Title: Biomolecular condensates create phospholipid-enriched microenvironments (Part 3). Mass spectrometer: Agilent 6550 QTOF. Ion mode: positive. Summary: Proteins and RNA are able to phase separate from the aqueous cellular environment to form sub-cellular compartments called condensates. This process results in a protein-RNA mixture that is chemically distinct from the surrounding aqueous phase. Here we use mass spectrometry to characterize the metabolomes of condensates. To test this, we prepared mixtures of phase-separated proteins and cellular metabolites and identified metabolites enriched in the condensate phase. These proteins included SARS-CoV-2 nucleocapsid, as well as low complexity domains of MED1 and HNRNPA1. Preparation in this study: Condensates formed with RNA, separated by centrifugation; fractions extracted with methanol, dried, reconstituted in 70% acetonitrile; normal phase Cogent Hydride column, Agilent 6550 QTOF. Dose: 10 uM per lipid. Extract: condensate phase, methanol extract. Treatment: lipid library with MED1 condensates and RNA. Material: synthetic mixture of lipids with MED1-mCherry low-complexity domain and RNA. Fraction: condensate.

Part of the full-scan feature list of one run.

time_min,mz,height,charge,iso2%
26.60,281.176,1.4e4,-,-
26.60,233.155,1.1e4,-,-
26.60,199.097,1.0e4,-,-
26.60,339.222,1.0e4,-,-
26.62,227.202,2.7e4,-,-
26.62,167.107,1.4e4,-,-
26.62,255.194,8.6e3,-,-
26.62,191.144,8.6e3,-,-
26.64,258.178,1.7e4,-,-
26.64,291.230,1.5e4,-,-
26.64,247.206,1.5e4,-,-
26.64,133.051,1.0e4,-,-
26.64,303.270,9.3e3,-,-
26.64,271.201,9.2e3,-,-
26.68,265.254,3.5e4,-,-
26.68,227.160,2.9e4,-,-
26.68,291.267,2.5e4,-,-
26.68,109.102,1.7e4,-,-
26.68,265.215,1.4e4,-,-
26.68,270.176,1.3e4,-,-
26.68,281.250,1.1e4,-,-
26.68,211.206,1.1e4,-,-
26.70,239.128,2.6e4,-,-
26.70,214.091,2.0e4,-,-
26.70,177.057,1.0e4,-,-
26.70,137.097,1.0e4,-,-
26.72,121.063,1.1e4,-,-
26.73,323.186,2.5e4,-,-
26.73,99.045,1.1e4,-,-
26.79,255.159,2.4e4,-,-
26.79,256.192,1.4e4,-,-
26.79,281.211,1.1e4,-,-
26.79,170.090,9.0e3,-,-
26.80,205.160,2.4e4,-,-
26.80,239.199,1.6e4,-,-
26.80,190.108,8.9e3,-,-
26.80,239.233,8.7e3,-,-
26.82,261.236,1.6e4,-,-
26.82,247.219,1.4e4,-,-
26.83,261.110,3.3e4,-,-
26.83,163.112,1.2e4,-,-
26.83,191.143,9.6e3,-,-
26.85,219.174,3.3e4,-,-
26.85,171.139,2.1e4,-,-
26.85,111.081,1.2e4,-,-
26.85,449.290,1.1e4,-,-
26.85,143.107,1.0e4,-,-
26.85,167.072,9.3e3,-,-
26.87,287.237,1.7e4,-,-
26.87,247.227,1.5e4,-,-
26.87,211.133,1.4e4,-,-
26.87,217.159,8.9e3,-,-
26.88,291.230,1.3e4,-,-
26.88,249.147,1.2e4,-,-
26.88,336.239,1.1e4,-,-
26.88,207.139,8.8e3,-,-
26.92,109.065,1.2e4,-,-
26.93,197.082,2.1e4,-,-
27.03,193.123,1.7e4,-,-
27.03,102.092,1.3e4,-,-
27.03,133.051,1.1e4,-,-
27.05,122.097,1.1e4,-,-
27.05,105.034,9.6e3,-,-
27.07,283.267,1.3e4,-,-
27.08,240.168,1.5e4,-,-
27.08,143.107,9.8e3,-,-
27.08,159.103,8.8e3,-,-
27.11,275.166,1.3e4,-,-
27.11,233.116,1.0e4,-,-
27.15,282.280,2.5e4,-,-
27.15,358.224,1.5e4,-,-
27.15,211.206,1.0e4,-,-
27.15,137.097,1.0e4,-,-
27.15,264.244,9.9e3,-,-
27.15,215.164,9.5e3,-,-
27.20,269.209,1.1e4,-,-
27.20,250.114,1.0e4,-,-
27.23,223.098,1.0e4,-,-
27.25,95.086,2.1e4,-,-
27.25,291.230,1.4e4,-,-
27.25,177.057,1.0e4,-,-
27.30,239.128,2.5e4,-,-
27.30,270.144,9.9e3,-,-
27.31,201.113,1.4e4,-,-
27.31,99.045,1.2e4,-,-
27.31,190.108,1.0e4,-,-
27.33,346.005,3.6e4,-,-
27.33,107.044,3.3e4,-,-
27.33,261.104,3.1e4,-,-
27.33,189.083,2.6e4,-,-
27.33,299.157,1.9e4,-,-
27.33,269.242,1.8e4,-,-
27.33,310.120,1.7e4,-,-
27.33,214.085,1.6e4,-,-
27.33,193.117,1.4e4,-,-
27.33,247.089,1.3e4,-,-
27.33,256.186,1.3e4,-,-
27.33,185.149,1.2e4,-,-
27.33,268.223,1.2e4,-,-
27.33,270.170,1.2e4,-,-
27.33,163.106,1.1e4,-,-
27.33,109.060,1.1e4,-,-
27.33,210.151,9.4e3,-,-
27.36,141.086,3.5e4,-,-
27.36,249.216,3.4e4,-,-
27.36,204.109,3.1e4,-,-
27.36,138.087,2.3e4,-,-
27.36,191.101,2.2e4,-,-
27.36,255.153,2.0e4,-,-
27.36,211.093,1.5e4,-,-
27.36,289.243,1.5e4,-,-
27.36,247.200,1.4e4,-,-
27.36,275.160,1.1e4,-,-
27.36,384.255,1.1e4,-,-
27.38,296.211,3.4e4,-,-
27.38,370.253,3.3e4,-,-
27.38,155.065,3.1e4,-,-
27.38,313.189,3.0e4,-,-
27.38,213.144,2.5e4,-,-
27.38,291.261,2.4e4,-,-
27.38,205.154,2.3e4,-,-
27.38,323.180,2.3e4,-,-
27.38,163.070,2.2e4,-,-
27.38,342.222,2.2e4,-,-
27.38,241.211,2.2e4,-,-
27.38,210.188,2.1e4,-,-
27.38,247.125,1.8e4,-,-
27.38,155.102,1.6e4,-,-
27.38,213.107,1.6e4,-,-
27.38,175.106,1.6e4,-,-
27.38,173.084,1.4e4,-,-
27.38,258.172,1.3e4,-,-
27.38,123.076,1.3e4,-,-
27.38,233.185,1.3e4,-,-
27.38,314.091,1.2e4,-,-
27.38,253.210,1.1e4,-,-
27.38,211.164,1.0e4,-,-
27.38,339.219,1.0e4,-,-
27.40,229.175,1.1e4,-,-
27.41,259.198,1.8e4,-,-
27.45,143.107,1.0e4,-,-
27.45,386.255,9.8e3,-,-
27.46,121.064,9.9e3,-,-
27.46,327.079,8.7e3,-,-
27.48,229.181,9.5e3,-,-
27.55,316.084,3.1e4,-,-
27.55,99.045,1.1e4,-,-
27.59,250.113,1.0e4,-,-
27.59,122.097,9.6e3,-,-
27.64,219.104,2.0e4,-,-
27.64,215.164,1.0e4,-,-
27.66,227.129,1.4e4,-,-
27.66,371.261,1.2e4,-,-
27.66,339.224,9.5e3,-,-
27.68,203.141,2.7e4,-,-
27.68,211.206,1.0e4,-,-
27.68,269.209,1.0e4,-,-
27.69,187.097,2.2e4,-,-
27.69,177.128,1.3e4,-,-
27.69,283.265,1.2e4,-,-
27.69,102.092,1.1e4,-,-
27.71,229.180,1.1e4,-,-
27.71,228.233,1.1e4,-,-
27.74,236.098,2.0e4,-,-
27.76,109.065,1.2e4,-,-
27.76,190.108,9.6e3,-,-
27.78,233.155,9.9e3,-,-
27.78,353.235,9.6e3,-,-
27.79,232.156,1.1e4,-,-
27.81,310.126,2.0e4,-,-
27.81,268.229,1.1e4,-,-
27.81,264.243,1.0e4,-,-
27.96,264.244,1.3e4,-,-
27.96,279.230,1.0e4,-,-
27.96,177.057,1.0e4,-,-
27.96,191.144,1.0e4,-,-
27.98,210.122,1.8e4,-,-
27.98,198.158,1.3e4,-,-
27.98,275.237,1.2e4,-,-
27.98,275.257,1.2e4,-,-
27.98,233.116,1.1e4,-,-
27.98,261.186,9.3e3,-,-
27.99,195.175,1.5e4,-,-
27.99,291.230,1.3e4,-,-
27.99,99.045,1.2e4,-,-
28.01,217.122,1.3e4,-,-
28.01,167.072,9.0e3,-,-
28.04,185.155,1.4e4,-,-
28.06,133.051,1.1e4,-,-
28.09,306.131,2.4e4,-,-
28.09,199.097,9.3e3,-,-
28.14,195.103,3.5e4,-,-
28.14,281.211,1.0e4,-,-
28.17,173.089,1.3e4,-,-
28.17,143.081,1.3e4,-,-
28.17,228.233,1.0e4,-,-
28.21,132.067,2.2e4,-,-
28.21,171.103,1.8e4,-,-
28.22,187.073,2.0e4,-,-
28.22,155.107,1.8e4,-,-
28.22,282.245,1.6e4,-,-
28.22,247.094,1.5e4,-,-
28.22,123.081,1.4e4,-,-
28.22,211.170,1.2e4,-,-
28.31,629.152,1.0e4,-,-
28.39,223.121,1.4e4,-,-
28.39,177.057,1.1e4,-,-
28.39,229.180,1.1e4,-,-
28.41,291.230,1.2e4,-,-
28.45,275.257,1.0e4,-,-
28.45,197.119,1.0e4,-,-
28.47,279.231,1.0e4,-,-
28.54,449.291,9.6e3,-,-
28.57,314.097,1.0e4,-,-
28.59,283.267,1.2e4,-,-
28.60,283.261,1.1e4,-,-
28.60,449.289,1.1e4,-,-
28.62,291.229,1.4e4,-,-
28.62,133.051,1.0e4,-,-
28.64,215.164,9.1e3,-,-
28.65,247.219,1.3e4,-,-
28.65,197.119,1.1e4,-,-
28.65,229.089,1.1e4,-,-
28.67,121.065,1.0e4,-,-
28.69,232.156,1.1e4,-,-
28.75,261.222,1.3e4,-,-
28.89,629.152,1.0e4,-,-
